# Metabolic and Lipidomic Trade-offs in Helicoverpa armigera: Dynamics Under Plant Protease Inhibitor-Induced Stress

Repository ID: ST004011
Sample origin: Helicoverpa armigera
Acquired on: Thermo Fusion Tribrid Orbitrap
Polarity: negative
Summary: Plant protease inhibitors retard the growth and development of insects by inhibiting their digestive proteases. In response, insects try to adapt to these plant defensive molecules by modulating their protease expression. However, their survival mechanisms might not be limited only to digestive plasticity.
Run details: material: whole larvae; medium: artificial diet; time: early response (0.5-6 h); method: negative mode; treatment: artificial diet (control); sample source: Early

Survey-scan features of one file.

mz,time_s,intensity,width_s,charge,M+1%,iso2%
607.3917,553,2.0e4,13,-,-,-
432.8648,553,1.9e4,106,-,-,-
704.8148,553,1.4e4,45,-,-,-
405.2028,553,1.1e4,66,-,-,-
607.4576,553,9.6e3,25,-,-,-
662.8296,553,9.2e3,45,-,-,-
667.4797,555,7.8e4,14,1,44,-
684.4696,555,6.7e4,18,-,-,-
890.5162,555,5.7e4,14,1,46,14
657.4501,555,3.9e4,18,1,33,-
617.4204,555,3.8e4,13,1,42,-
444.8907,555,3.4e4,109,-,-,-
746.4977,555,3.3e4,14,1,52,-
1026.4905,555,2.3e4,14,1,53,-
555.4416,555,1.8e4,32,-,-,-
749.3856,555,1.8e4,16,-,-,-
791.5310,555,1.6e4,22,1,50,-
865.4779,555,1.6e4,18,-,-,-
296.8900,555,1.3e4,102,-,-,-
1094.4773,555,1.3e4,13,-,-,-
1162.4647,555,1.2e4,11,-,-,-
638.8242,555,1.1e4,95,-,-,-
731.3978,555,9.9e3,7,-,-,-
877.5449,555,9.8e3,20,-,-,-
386.9394,555,9.4e3,22,-,-,-
409.3109,557,5.9e4,31,1,34,-
781.4564,557,5.8e4,16,1,47,-
569.3515,557,4.5e4,14,-,-,-
958.5032,557,2.8e4,14,1,57,-
860.8470,557,2.1e4,61,-,-,-
928.8345,557,9.9e3,48,-,-,-
364.8774,559,1.5e4,97,-,-,-
881.5182,560,7.9e4,20,1,53,-
899.4899,560,6.0e4,16,1,51,-
807.4717,560,5.9e4,18,1,56,-
661.4818,560,5.3e4,18,1,41,47
683.4657,560,4.9e4,22,-,-,-
741.5522,560,3.3e4,16,1,50,-
967.4774,560,3.3e4,18,1,46,-
785.4879,560,2.6e4,14,1,68,-
617.4662,560,2.5e4,14,-,-,-
1035.4645,560,2.1e4,18,1,65,-
775.4016,560,1.9e4,22,1,48,-
1103.4522,560,1.7e4,14,-,-,-
949.5048,560,1.2e4,18,-,-,-
1171.4397,560,1.1e4,7,-,-,-
579.4628,560,1.0e4,39,-,-,-
753.4169,560,1.0e4,20,-,-,-
883.4516,560,1.0e4,13,-,-,-
820.5712,560,9.8e3,27,-,-,-
629.4667,562,8.8e4,14,1,37,-
811.5037,562,7.5e4,23,1,55,23
993.4930,562,4.5e4,22,1,52,19
1061.4804,562,3.6e4,22,1,59,-
1129.4678,562,2.6e4,22,1,54,-
1197.4550,562,1.4e4,14,-,-,-
827.5638,562,1.3e4,74,-,-,-
1048.5325,562,1.2e4,22,-,-,-
697.4535,562,1.1e4,16,-,-,-
886.5429,562,1.1e4,22,-,-,-
587.4679,562,9.7e3,31,-,-,-
714.5105,564,7.9e4,25,1,32,10
925.5068,564,7.1e4,20,1,56,16
659.4661,564,4.0e4,41,-,-,-
571.4367,564,3.2e4,43,1,48,-
912.5583,564,3.1e4,20,1,53,-
765.5135,564,3.1e4,25,1,48,-
980.5450,564,2.0e4,23,1,64,-
942.5346,564,1.2e4,18,1,61,-
722.4762,564,1.1e4,16,-,-,-
818.5553,566,5.6e4,23,1,55,-
670.4982,566,4.8e4,45,-,-,-
473.3634,566,4.6e4,13,1,30,-
693.4502,566,3.6e4,20,1,41,-
707.4653,566,3.0e4,11,1,44,-
647.4772,566,2.1e4,14,-,-,-
411.3841,566,1.8e4,13,-,-,-
445.3896,566,1.7e4,16,-,-,-
701.4984,566,1.4e4,9,-,-,-
759.4066,566,1.3e4,11,-,-,-
751.4013,566,9.7e3,36,-,-,-
667.4702,568,9.0e4,14,1,44,28
779.4311,568,8.6e4,23,1,37,-
549.2196,568,6.3e4,16,1,32,-
705.5188,568,5.0e4,14,1,46,-
791.4775,568,3.5e4,16,1,63,-
633.4262,568,2.5e4,22,-,-,-
695.4940,568,1.9e4,13,-,-,-
379.2684,568,1.7e4,74,-,-,-
1051.3797,568,1.6e4,22,1,39,-
1119.3667,568,1.2e4,22,-,-,-
435.3607,568,1.2e4,13,-,-,-
717.4712,568,1.1e4,14,-,-,-
837.3889,568,1.1e4,13,-,-,-
793.5839,568,9.6e3,16,-,-,-
785.5063,569,6.8e4,14,1,36,-
735.5294,569,5.1e4,13,1,38,-
611.4444,569,4.8e4,25,1,48,29
847.4178,569,4.3e4,22,1,50,-
853.4936,569,3.9e4,13,1,49,-
796.5132,569,2.8e4,20,1,57,-
915.4046,569,2.7e4,23,1,41,-
983.3921,569,2.1e4,20,1,62,-
989.4685,569,1.7e4,14,-,-,-
696.4610,569,1.7e4,13,-,-,-
701.4127,569,1.6e4,22,-,-,-
810.5293,569,1.5e4,18,-,-,-
769.4014,569,1.4e4,22,-,-,-
820.4354,569,1.4e4,13,-,-,-
1057.4561,569,1.2e4,11,-,-,-
545.4209,569,1.1e4,18,-,-,-
819.5026,569,9.9e3,16,-,-,-
638.4631,569,9.9e3,25,-,-,-
735.4505,569,9.6e3,14,-,-,-
905.3761,569,9.2e3,18,-,-,-
707.5581,571,8.1e4,23,1,40,-
581.4786,571,2.6e4,41,1,49,-
752.4485,571,2.0e4,13,-,-,-
819.5994,571,1.5e4,25,1,67,-
806.4980,571,1.3e4,14,-,-,-
775.5466,571,1.3e4,14,-,-,-
1125.4428,571,1.0e4,7,-,-,-
659.5006,573,6.2e4,14,1,43,-
757.3909,573,1.1e4,11,-,-,-
561.4160,573,9.7e3,7,-,-,-
811.4744,575,4.2e4,16,1,46,-
665.4550,575,3.8e4,16,1,44,-
837.4900,575,3.5e4,16,1,46,-
879.4624,575,2.2e4,13,1,53,-
947.4501,575,2.1e4,14,-,-,-
905.4775,575,2.0e4,14,1,61,-
1135.7079,575,2.0e4,9,1,67,-
655.4215,575,1.8e4,11,-,-,-
675.4839,575,1.5e4,22,-,-,-
651.4842,575,1.3e4,27,-,-,-
552.4623,575,1.1e4,7,-,-,-
581.3844,575,1.1e4,54,-,-,-
1003.7085,575,1.1e4,95,-,-,-
862.5814,575,1.1e4,9,-,-,-
876.4978,575,1.0e4,13,-,-,-
763.5697,575,9.2e3,16,-,-,-
692.4741,577,3.3e4,16,1,39,-
423.3090,577,3.2e4,18,1,28,-
789.4613,577,2.6e4,18,1,66,-
455.1017,577,2.5e4,118,-,-,-
643.5311,577,1.9e4,33,-,-,-
649.5170,577,1.8e4,20,-,-,-
840.5005,577,1.8e4,16,-,-,-
1133.6929,577,1.6e4,9,1,95,-
973.4645,577,1.6e4,13,-,-,-
740.4876,577,1.5e4,11,-,-,-
850.4848,577,1.3e4,22,-,-,-
491.2963,577,1.1e4,14,-,-,-
908.4878,577,1.1e4,14,-,-,-
865.4782,578,4.9e4,9,1,41,-
381.3372,578,3.9e4,20,1,31,-
537.4524,578,3.5e4,25,1,46,-
766.5025,578,3.0e4,16,1,46,-
617.4405,578,2.1e4,23,1,40,-
791.5680,578,1.5e4,14,1,68,-
299.0986,578,1.5e4,131,-,-,-
719.4734,578,1.5e4,7,-,-,-
405.3372,578,9.1e3,9,-,-,-
780.5185,580,7.1e4,16,1,51,11
797.4911,580,5.8e4,13,1,46,-
933.4655,580,2.6e4,9,1,68,-
747.5292,580,1.9e4,16,1,55,-
697.4936,580,1.7e4,13,-,-,-
1001.4526,580,1.7e4,9,-,-,-
949.4532,580,1.5e4,7,-,-,-
1069.4396,580,1.4e4,9,-,-,-
787.4626,580,1.4e4,7,-,-,-
597.4995,580,1.3e4,52,-,-,-
855.4497,580,1.0e4,9,-,-,-
493.3897,580,9.3e3,13,-,-,-
959.4814,582,5.4e4,11,1,51,-
521.4210,582,4.5e4,23,1,39,-
745.4916,582,4.4e4,20,-,-,-
1027.4689,582,3.9e4,11,1,57,-
723.5089,582,3.5e4,18,1,54,-
778.4640,582,3.0e4,14,1,43,-
1095.4554,582,2.9e4,11,1,51,-
813.4789,582,2.5e4,11,1,54,-
828.4806,582,2.5e4,9,1,51,-
868.5349,582,2.4e4,14,-,-,-
808.5103,582,2.3e4,20,1,39,-
881.4661,582,2.2e4,9,1,65,-
817.5838,582,2.2e4,16,1,47,-
1163.4428,582,2.0e4,7,-,-,-
846.4510,582,1.8e4,13,-,-,-
587.4319,582,1.4e4,16,-,-,-
914.4387,582,1.1e4,7,-,-,-
848.5066,582,1.0e4,11,-,-,-
776.5507,582,9.4e3,16,-,-,-
866.5163,584,7.1e4,11,1,45,-
547.4368,584,4.3e4,25,1,39,-
635.4528,584,3.2e4,11,-,-,-
625.4240,584,2.8e4,9,-,-,-
446.3764,584,2.7e4,5,-,-,-
743.5331,584,2.6e4,15,-,-,-
519.4055,584,2.1e4,22,1,42,-
984.5193,584,2.0e4,7,1,55,-
731.4877,584,1.9e4,18,-,-,-
1002.4908,584,1.9e4,9,-,-,-
807.5040,584,1.7e4,11,-,-,-
651.3549,584,1.7e4,11,-,-,-
1052.5070,584,1.3e4,7,-,-,-
671.4832,584,1.2e4,9,-,-,-
1070.4782,584,1.1e4,9,-,-,-
784.5070,584,1.0e4,18,-,-,-
845.5185,586,5.3e4,11,1,52,18
846.5866,586,4.6e4,18,-,-,-
934.5035,586,3.6e4,9,1,50,-
563.4682,586,3.4e4,18,1,32,-
916.5322,586,3.3e4,11,1,54,25
673.5272,586,2.1e4,11,1,42,-
760.5129,586,1.9e4,15,-,-,-
614.5001,586,1.8e4,7,-,-,-
670.4894,586,1.7e4,9,-,-,-
701.4991,586,1.4e4,9,-,-,-
821.4061,586,1.2e4,14,-,-,-
593.4424,586,9.1e3,21,-,-,-
794.4511,587,8.5e4,9,1,55,34
699.4691,587,8.4e4,9,-,-,-
862.4385,587,6.4e4,9,1,46,29
1076.4289,587,5.4e4,5,1,60,-
930.4260,587,4.1e4,5,-,-,-
767.4569,587,3.0e4,9,1,34,-
567.3727,587,1.9e4,11,-,-,-
821.4720,587,1.9e4,11,-,-,-
934.4366,587,1.6e4,11,-,-,-
641.4401,589,4.1e4,27,1,46,-
526.4471,589,3.0e4,13,1,38,-
609.4289,589,2.5e4,16,1,28,-
709.4280,589,2.0e4,36,-,-,-
866.4518,589,1.1e4,9,-,-,-
699.5426,591,6.9e4,13,1,43,-
970.4974,593,1.8e4,22,-,-,-
901.5060,595,8.9e4,25,-,-,-
621.5100,595,2.1e4,41,-,-,-
824.6052,595,1.7e4,14,-,-,-
903.5127,595,1.3e4,23,-,-,-
963.5286,595,1.1e4,18,-,-,-
710.5096,595,9.8e3,11,1,55,-
719.4882,597,2.1e4,18,-,-,-
725.5573,597,1.9e4,11,1,46,-
568.4574,597,1.8e4,12,1,55,-
637.5164,598,8.1e4,18,1,38,8
643.4829,598,3.9e4,20,1,33,-
841.5378,598,1.8e4,32,1,40,-
206.1359,598,1.6e4,16,-,-,-
842.4255,598,1.6e4,12,-,-,-
908.5066,598,1.5e4,13,-,-,-
732.5219,598,1.4e4,34,-,-,-
954.5027,598,1.1e4,18,-,-,-
1096.4942,600,7.7e4,22,1,50,18
882.5032,600,6.5e4,18,1,48,29
950.4911,600,3.7e4,20,1,55,32
1018.4786,600,2.7e4,18,1,47,-
660.4617,600,2.4e4,14,-,-,-
777.4933,600,1.6e4,12,-,-,-
1086.4661,600,1.3e4,22,-,-,-
764.5224,600,1.2e4,16,-,-,-
659.5115,600,9.5e3,9,-,-,-
855.5091,602,6.5e4,16,1,49,-
653.5003,602,6.4e4,16,1,41,-
902.5096,602,4.6e4,27,-,-,-
820.5724,602,3.5e4,16,1,51,-
716.5249,602,3.4e4,25,-,-,-
777.4694,602,2.1e4,20,-,-,-
709.5060,602,1.7e4,14,-,-,-
991.4842,602,1.6e4,12,-,-,-
976.4938,602,1.0e4,14,-,-,-
1164.4818,604,3.5e4,22,1,71,21
1189.7561,604,2.4e4,12,1,86,-
669.4511,604,2.3e4,23,1,57,-
741.4813,604,2.1e4,14,1,48,-
766.4646,604,1.9e4,23,-,-,-
797.5344,604,1.8e4,25,-,-,-
1037.4813,604,1.5e4,20,1,36,-
661.4937,604,1.3e4,14,-,-,-
831.4406,604,1.2e4,16,-,-,-
643.4709,604,1.0e4,18,-,-,-
809.4676,604,1.0e4,12,-,-,-
652.4563,604,1.0e4,11,-,-,-
1105.4678,604,9.5e3,25,-,-,-
711.4446,604,9.4e3,9,-,-,-
724.4925,605,7.2e4,18,1,40,-
846.5870,605,4.5e4,28,1,49,21
969.4936,605,3.4e4,23,-,-,-
687.4439,605,3.3e4,20,1,41,-
669.4866,605,3.1e4,15,1,59,31
951.5220,605,2.8e4,16,1,42,-
749.5446,605,2.4e4,18,1,42,-
763.4537,605,2.4e4,21,1,56,-
900.5608,605,1.3e4,18,-,-,-
823.4197,605,1.2e4,14,-,-,-
944.5502,605,1.0e4,21,1,56,-
1019.5091,605,1.0e4,13,-,-,-
758.4990,607,4.4e4,22,1,48,-
675.5321,607,3.7e4,14,1,52,-
949.4651,607,3.4e4,14,1,42,-
1191.7707,607,2.6e4,11,1,70,-
897.5203,607,2.5e4,16,1,53,-
587.4449,607,2.2e4,23,-,-,-
1017.4527,607,1.9e4,14,-,-,-
577.5095,607,1.7e4,13,-,-,-
904.6004,607,1.3e4,13,-,-,-
985.6111,607,1.3e4,14,-,-,-
803.4619,607,1.2e4,14,-,-,-
388.1177,607,9.3e3,81,-,-,-
890.4392,607,9.3e3,14,-,-,-
995.5093,609,7.5e4,14,1,49,16
829.5324,609,6.6e4,14,1,45,-
633.4985,609,5.9e4,16,1,35,-
881.4778,609,5.8e4,16,1,42,-
754.4643,609,3.8e4,14,1,49,-
880.5323,609,3.5e4,14,-,-,-
742.5031,609,3.0e4,13,1,36,-
889.5296,609,2.8e4,11,1,37,-
757.5366,609,2.3e4,13,-,-,-
597.3829,609,1.9e4,16,-,-,-
822.4524,609,1.8e4,14,-,-,-
791.4771,609,1.7e4,13,-,-,-
811.5131,609,1.5e4,13,-,-,-
528.4636,609,1.4e4,14,-,-,-
535.4370,609,1.3e4,34,-,-,-
723.4963,609,1.1e4,13,-,-,-
859.5832,609,1.1e4,11,-,-,-
742.5396,611,7.1e4,20,1,43,-
781.4467,611,4.8e4,16,1,49,-
1063.4968,611,4.1e4,13,1,52,-
577.4572,611,2.5e4,14,-,-,-
844.5353,611,2.5e4,9,1,51,-
849.4343,611,2.4e4,14,1,58,-
1131.4840,611,2.2e4,13,1,57,-
577.4626,611,2.1e4,14,-,-,-
635.4424,611,2.1e4,14,1,64,-
792.4801,611,1.9e4,18,-,-,-
374.9064,611,1.6e4,18,-,-,-
703.4304,611,1.3e4,14,-,-,-
965.5081,611,1.3e4,13,-,-,-
917.4934,611,1.3e4,13,-,-,-
907.4934,611,1.2e4,9,-,-,-
985.4805,611,1.1e4,11,-,-,-
751.5155,611,9.8e3,14,-,-,-
641.4558,611,9.7e3,18,-,-,-
771.4182,611,9.5e3,11,-,-,-
988.7176,611,9.5e3,23,-,-,-
756.5191,613,4.9e4,16,1,31,-
826.5284,613,3.5e4,16,1,57,19
839.5058,613,2.5e4,11,1,49,-
694.4906,613,2.0e4,16,1,44,-
668.4750,613,1.8e4,16,-,-,-
561.4526,613,1.8e4,20,-,-,-
437.3249,613,1.5e4,13,-,-,-
948.5200,613,1.4e4,13,-,-,-
598.5048,613,1.4e4,16,-,-,-
689.5134,613,1.4e4,14,-,-,-
894.5151,613,1.3e4,9,-,-,-
750.5093,613,1.2e4,20,-,-,-
238.9316,613,1.0e4,18,-,-,-
870.5508,614,4.7e4,14,1,42,-
588.8978,614,3.3e4,14,-,-,-
854.5171,614,3.2e4,13,-,-,-
768.5195,614,2.9e4,20,1,54,-
525.4530,614,2.8e4,16,1,40,-
667.4712,614,2.5e4,16,-,-,-
840.5398,614,2.4e4,16,-,-,-
341.1088,614,2.3e4,29,-,-,-
755.4311,614,1.6e4,18,-,-,-
881.5377,614,1.6e4,13,-,-,-
917.4222,614,1.4e4,13,-,-,-
578.8677,614,1.1e4,13,-,-,-
377.0855,614,9.4e3,16,-,-,-
910.5042,616,8.6e4,9,1,47,-
384.9353,616,8.4e4,18,1,7,-
452.9228,616,7.7e4,18,-,-,-
387.1142,616,5.9e4,163,-,-,-
248.9604,616,5.2e4,20,-,-,-
720.4983,616,5.1e4,13,1,44,-
978.4915,616,5.0e4,9,1,41,-
520.9103,616,4.9e4,18,-,-,-
1046.4786,616,2.5e4,7,-,-,-
645.4532,616,2.1e4,7,-,-,-
510.8812,616,2.0e4,9,-,-,-
852.5013,616,2.0e4,11,1,52,-
442.8939,616,1.8e4,16,-,-,-
656.8854,616,1.6e4,16,-,-,-
597.4746,616,1.5e4,13,-,-,-
810.5286,616,1.5e4,34,1,43,-
886.5524,616,1.4e4,20,-,-,-
900.4755,616,1.4e4,7,-,-,-
832.4872,616,1.2e4,7,-,-,-
782.5349,618,8.3e4,14,1,53,-
614.5007,618,7.4e4,9,-,-,-
984.4419,618,2.2e4,9,-,-,-
987.7145,618,1.5e4,25,-,-,-
655.5164,618,1.5e4,12,-,-,-
985.6991,618,1.4e4,14,1,70,-
